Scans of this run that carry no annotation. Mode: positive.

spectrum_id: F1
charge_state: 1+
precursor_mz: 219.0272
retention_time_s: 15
mz_values: [84.960,90.977,98.976,116.986,119.019,128.986,129.003,134.997,143.019,146.997,147.014,158.997,159.014,159.050,161.030,173.030,177.007,177.025,177.062,190.989,200.972,219.031]
intensity_values: [17,7,59,50,20,8,42,30,18,17,100,15,24,11,13,9,15,18,7,9,9,9]

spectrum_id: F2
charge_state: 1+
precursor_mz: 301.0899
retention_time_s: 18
mz_values: [145.008,154.014,155.019,160.013,161.029,169.018,173.030,175.018,180.894,180.976,185.030,190.024,198.986,210.987,216.996,222.001,228.997,240.997,247.006,252.997,259.003,301.090]
intensity_values: [2,1,2,2,2,1,2,1,8,4,2,1,58,4,17,1,11,4,1,1,2,100]

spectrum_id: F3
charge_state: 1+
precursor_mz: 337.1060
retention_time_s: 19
mz_values: [116.986,145.035,155.019,156.981,157.035,170.997,171.014,173.030,174.992,177.008,189.007,189.025,193.002,199.009,217.002,217.021,229.020,235.011,235.034,247.011,305.085,337.107]
intensity_values: [3,8,6,7,5,3,4,8,40,3,3,3,39,3,49,28,9,14,7,9,4,100]

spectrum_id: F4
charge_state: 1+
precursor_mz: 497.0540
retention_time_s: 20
mz_values: [98.976,136.931,154.942,158.997,170.997,172.953,177.008,189.007,190.963,196.953,214.964,219.018,226.964,232.974,237.029,238.953,244.974,256.974,274.977,316.989,334.997,358.015]
intensity_values: [2,3,5,5,6,6,3,5,2,16,42,4,9,6,2,2,11,6,9,100,74,2]

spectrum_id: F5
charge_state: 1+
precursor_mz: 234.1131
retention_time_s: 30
mz_values: [70.066,84.045,86.097,102.055,128.070,144.103,146.061,170.118,172.952,188.128,216.066,216.089,219.053,234.114]
intensity_values: [11,7,7,11,12,6,7,8,8,24,13,9,14,100]

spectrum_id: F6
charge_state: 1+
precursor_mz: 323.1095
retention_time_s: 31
mz_values: [66.894,120.081,123.044,139.051,185.028,207.791,209.092,232.039,259.136,305.113,316.972,323.113]
intensity_values: [5,11,15,7,6,5,7,6,13,11,6,100]

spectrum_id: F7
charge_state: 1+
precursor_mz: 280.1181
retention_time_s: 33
mz_values: [69.034,87.032,87.044,91.054,120.081,123.045,130.065,131.049,131.058,132.081,144.081,156.081,162.091,166.087,170.096,176.071,198.092,216.103,234.113,252.124,262.107,280.115]
intensity_values: [5,15,6,15,55,8,15,9,23,27,14,15,6,10,6,14,11,11,100,10,61,76]

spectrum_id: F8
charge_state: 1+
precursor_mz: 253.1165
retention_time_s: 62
mz_values: [65.929,193.084,222.904,235.108]
intensity_values: [4,100,5,11]

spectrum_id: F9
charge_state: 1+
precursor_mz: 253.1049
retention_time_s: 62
mz_values: [56.957,82.002,121.065,157.055,171.074,193.084,207.066,235.109,246.303,253.103]
intensity_values: [4,4,4,5,4,100,6,11,5,77]

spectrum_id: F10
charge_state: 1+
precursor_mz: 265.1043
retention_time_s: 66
mz_values: [55.051,184.231,247.096]
intensity_values: [65,80,100]

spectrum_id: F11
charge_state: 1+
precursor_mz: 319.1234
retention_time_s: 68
mz_values: [62.982,68.937,166.892,171.052,173.030,191.041,194.868,215.041,233.051,251.957,271.093,301.114,319.125]
intensity_values: [4,3,4,5,12,100,5,11,31,4,4,6,89]

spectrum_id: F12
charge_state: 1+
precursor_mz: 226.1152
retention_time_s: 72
mz_values: [56.965,126.055,139.090,142.018,159.044,160.028,169.940,181.046,185.048,203.034,203.060,208.102,221.044,226.111]
intensity_values: [2,35,2,24,5,20,2,2,3,36,4,7,15,100]

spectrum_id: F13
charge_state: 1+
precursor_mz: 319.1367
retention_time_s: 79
mz_values: [68.936,173.030,191.040,192.051,215.040,233.052,261.131,292.140,319.136]
intensity_values: [3,5,42,4,5,10,12,6,100]

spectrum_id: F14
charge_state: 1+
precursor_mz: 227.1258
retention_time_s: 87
mz_values: [90.977,104.026,125.096,151.040,167.070,174.026,183.031,192.037,197.013,227.126]
intensity_values: [7,3,26,5,9,8,7,4,5,100]

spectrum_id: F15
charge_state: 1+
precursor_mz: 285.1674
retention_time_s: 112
mz_values: [67.946,105.131,127.113,182.944,249.160,253.087,267.123,267.156,285.169]
intensity_values: [6,6,6,8,9,16,9,13,100]

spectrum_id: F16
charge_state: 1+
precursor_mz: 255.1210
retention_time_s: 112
mz_values: [56.985,99.081,111.847,167.070,255.120]
intensity_values: [5,10,7,12,100]

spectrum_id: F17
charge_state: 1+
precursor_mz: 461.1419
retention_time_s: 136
mz_values: [68.970,86.097,203.031,205.048,234.050,411.065,431.133,461.142]
intensity_values: [6,9,8,35,8,8,21,100]

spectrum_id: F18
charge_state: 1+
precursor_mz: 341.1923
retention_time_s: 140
mz_values: [134.168,139.050,157.852,237.027,323.154,341.195]
intensity_values: [2,21,2,2,3,100]

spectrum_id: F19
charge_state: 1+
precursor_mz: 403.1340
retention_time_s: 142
mz_values: [51.926,71.966,89.993,165.064,167.056,180.064,238.092,251.100,278.024,293.148,330.248,339.136,373.084,403.134]
intensity_values: [3,3,4,9,12,4,8,40,3,31,4,100,4,100]

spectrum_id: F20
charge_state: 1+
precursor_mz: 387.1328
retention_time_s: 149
mz_values: [195.033,213.044,231.055,249.065,254.070,387.134]
intensity_values: [1,26,100,41,4,28]

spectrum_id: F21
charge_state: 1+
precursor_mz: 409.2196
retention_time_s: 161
mz_values: [67.408,135.349,242.667,242.696,391.210,409.225]
intensity_values: [3,3,3,3,12,100]

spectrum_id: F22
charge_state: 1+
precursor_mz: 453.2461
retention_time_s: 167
mz_values: [118.022,140.047,155.071,167.005,167.070,181.050,209.081,227.092,353.961,453.243]
intensity_values: [4,4,11,4,5,12,10,12,4,100]

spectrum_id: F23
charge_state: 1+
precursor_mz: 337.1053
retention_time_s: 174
mz_values: [72.923,95.050,99.045,109.065,111.082,115.058,121.040,143.053,191.056,319.153,337.105]
intensity_values: [2,2,2,2,2,2,3,3,2,3,100]

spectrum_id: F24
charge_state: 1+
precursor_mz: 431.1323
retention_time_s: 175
mz_values: [123.044,187.005,203.067,204.039,225.021,243.031,245.070,261.042,279.052,284.058,413.125,431.132]
intensity_values: [2,3,1,2,6,6,2,100,6,4,14,44]

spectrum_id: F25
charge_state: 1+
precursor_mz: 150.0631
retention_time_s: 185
mz_values: [95.049,96.053,105.034,106.037,150.063]
intensity_values: [1,1,18,60,100]

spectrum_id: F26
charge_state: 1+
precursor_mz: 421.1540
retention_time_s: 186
mz_values: [89.060,229.075,247.086,296.959,421.153]
intensity_values: [7,100,58,7,20]

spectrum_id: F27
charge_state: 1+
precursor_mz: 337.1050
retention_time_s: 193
mz_values: [55.968,69.034,72.978,93.933,99.044,111.081,200.763,301.121,319.187,337.105]
intensity_values: [1,1,1,2,3,2,2,2,2,100]

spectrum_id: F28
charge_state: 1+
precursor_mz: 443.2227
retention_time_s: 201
mz_values: [55.084,58.042,116.999,130.050,162.022,189.033,229.075,237.232,280.159,329.117,371.959,443.219]
intensity_values: [4,3,4,9,9,15,5,5,4,100,5,32]

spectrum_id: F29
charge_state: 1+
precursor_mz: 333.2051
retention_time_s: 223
mz_values: [93.070,99.044,105.033,107.086,109.102,121.065,121.101,123.080,137.060,151.111,181.935,189.128,240.153,297.185,315.197,333.204]
intensity_values: [6,4,6,4,5,4,4,5,4,3,3,4,3,4,5,100]

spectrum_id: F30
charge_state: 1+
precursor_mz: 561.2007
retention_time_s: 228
mz_values: [68.963,95.050,107.856,151.124,179.001,197.012,215.023,237.043,254.020,277.076,295.086,313.097,314.830,323.081,341.092,540.694]
intensity_values: [4,6,4,5,4,46,22,6,4,6,45,13,5,100,17,5]

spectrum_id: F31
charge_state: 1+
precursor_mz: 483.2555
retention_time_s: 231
mz_values: [59.050,76.937,80.023,111.079,123.042,167.069,265.266,267.120,483.255]
intensity_values: [5,5,12,5,59,8,6,9,100]

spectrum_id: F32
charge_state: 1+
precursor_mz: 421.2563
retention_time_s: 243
mz_values: [81.070,86.114,123.041,135.080,177.052,193.134]
intensity_values: [49,43,100,51,51,49]

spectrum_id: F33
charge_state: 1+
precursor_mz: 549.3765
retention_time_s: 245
mz_values: [141.089,291.157,303.983,333.168,476.467,549.380]
intensity_values: [6,8,7,12,9,100]

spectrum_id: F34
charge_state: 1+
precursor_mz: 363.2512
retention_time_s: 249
mz_values: [71.050,81.070,83.086,93.070,95.086,97.065,99.044,107.086,109.101,119.086,121.101,123.081,125.096,135.117,141.091,147.116,149.133,151.112,161.132,167.071,277.178,363.252]
intensity_values: [3,5,3,4,6,3,6,5,3,3,3,3,3,3,3,5,3,3,3,4,3,100]

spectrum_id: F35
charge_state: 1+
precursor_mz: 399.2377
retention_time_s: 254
mz_values: [55.055,67.055,69.034,79.055,81.070,83.086,95.086,97.101,107.086,109.101,119.085,125.096,137.096,143.107,149.060,155.107,171.102,173.118,189.112,227.128,266.293,399.241]
intensity_values: [18,62,10,7,12,29,14,53,24,100,8,88,14,7,9,10,9,16,56,29,9,56]

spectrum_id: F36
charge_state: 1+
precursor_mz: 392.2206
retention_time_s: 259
mz_values: [76.928,96.044,101.121,149.024,205.122,392.219]
intensity_values: [4,16,4,8,6,100]

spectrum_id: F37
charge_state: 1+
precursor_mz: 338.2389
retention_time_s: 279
mz_values: [75.898,87.043,104.926,136.040,224.128,235.101,307.051,338.237]
intensity_values: [2,2,2,2,2,2,2,100]

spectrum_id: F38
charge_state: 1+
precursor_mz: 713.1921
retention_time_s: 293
mz_values: [67.981,84.960,105.034,149.060,179.002,197.012,215.023,223.028,230.101,247.026,262.070,267.054,269.034,275.056,284.178,285.066,371.080,385.435,389.089,399.076,417.088,554.227]
intensity_values: [1,2,4,23,3,26,14,2,1,3,2,15,3,2,2,4,14,2,3,100,10,2]

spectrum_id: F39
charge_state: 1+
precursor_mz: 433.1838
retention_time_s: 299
mz_values: [69.071,81.070,120.038,123.041,175.112,291.115,351.131,369.141,387.152,405.162,406.165,423.173,428.179]
intensity_values: [2,3,2,2,2,2,5,5,42,100,2,21,6]

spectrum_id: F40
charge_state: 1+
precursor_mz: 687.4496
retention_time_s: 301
mz_values: [77.964,229.052,238.727,245.048,272.919,284.225,323.168,333.152,335.167,341.177,351.163,353.178,369.173,370.196,371.189,372.193,389.199,390.204,394.203,412.217,462.456,687.447]
intensity_values: [1,4,1,6,1,1,2,3,14,2,11,20,7,1,100,3,68,2,2,4,1,2]

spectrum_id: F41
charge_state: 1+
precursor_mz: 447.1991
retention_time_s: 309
mz_values: [59.913,69.070,81.070,91.907,93.070,95.086,105.034,107.086,119.085,133.102,159.117,305.170,365.147,383.158,401.120,401.168,401.212,419.178,437.188,442.195]
intensity_values: [1,3,4,4,2,3,2,2,3,2,3,3,7,7,4,47,2,100,17,5]

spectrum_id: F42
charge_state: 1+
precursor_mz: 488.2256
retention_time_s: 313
mz_values: [58.926,59.050,67.911,72.948,91.054,93.070,103.107,105.034,111.081,365.142,383.158,401.113,401.167,419.178,420.183,424.186,437.189,442.194]
intensity_values: [1,3,1,1,2,7,1,1,1,8,8,3,70,100,2,6,16,11]

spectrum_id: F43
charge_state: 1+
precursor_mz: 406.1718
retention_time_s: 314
mz_values: [60.958,91.055,95.086,96.042,117.946,122.849,209.039,258.994,278.014,315.123,365.144,375.060,383.158,401.168]
intensity_values: [2,4,2,2,3,2,3,3,4,2,8,3,14,100]

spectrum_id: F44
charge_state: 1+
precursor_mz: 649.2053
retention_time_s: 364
mz_values: [53.905,57.070,59.050,60.930,65.092,68.881,84.109,105.034,149.060,175.958,180.920,249.750,527.162,527.232,590.761,649.209]
intensity_values: [3,3,3,3,3,3,4,40,100,3,4,4,5,4,4,25]

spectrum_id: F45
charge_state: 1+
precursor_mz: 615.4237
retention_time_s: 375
mz_values: [67.917,71.086,79.923,85.102,89.060,133.086,168.006,261.308,395.099,615.424]
intensity_values: [6,9,7,6,20,13,7,7,7,100]

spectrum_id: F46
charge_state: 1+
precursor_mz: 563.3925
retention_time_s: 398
mz_values: [85.970,112.839,124.050,134.953,164.081,165.089,207.100,207.136,208.106,221.115,223.129,249.146,251.126,267.132,267.157,278.229,337.235,563.397]
intensity_values: [4,4,23,4,5,46,34,100,15,36,4,12,31,4,25,4,12,6]

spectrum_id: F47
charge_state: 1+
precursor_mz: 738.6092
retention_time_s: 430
mz_values: [55.055,73.065,145.123,439.339]
intensity_values: [12,100,15,1]

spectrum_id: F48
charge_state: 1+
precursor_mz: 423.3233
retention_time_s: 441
mz_values: [69.070,81.070,93.923,95.085,107.086,109.101,111.117,121.101,133.101,135.117,144.079,147.117,149.133,159.116,163.149,189.163,215.179,231.907,241.195,250.049,252.993,405.352]
intensity_values: [58,94,31,100,43,66,38,56,47,44,32,43,68,46,48,41,41,38,52,36,41,72]

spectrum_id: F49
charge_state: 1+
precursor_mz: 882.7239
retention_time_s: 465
mz_values: [55.055,59.050,73.065,145.122]
intensity_values: [11,2,100,17]

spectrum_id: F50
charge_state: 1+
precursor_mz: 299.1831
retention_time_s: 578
mz_values: [59.992,83.039,84.015,93.025,106.133,190.026,253.178,299.184]
intensity_values: [5,5,5,5,6,5,14,100]

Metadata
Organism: Homo sapiens
Mass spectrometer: Q Exactive
Preparation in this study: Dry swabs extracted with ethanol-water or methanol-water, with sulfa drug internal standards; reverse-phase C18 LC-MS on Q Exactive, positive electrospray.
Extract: ethanol-water (1:1)
Time: day 23
Material: skin swab
Method: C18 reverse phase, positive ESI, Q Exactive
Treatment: bacteriophage therapy with antibiotics
Clinical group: Staphylococcus aureus device infection
Study: Bacteriophage
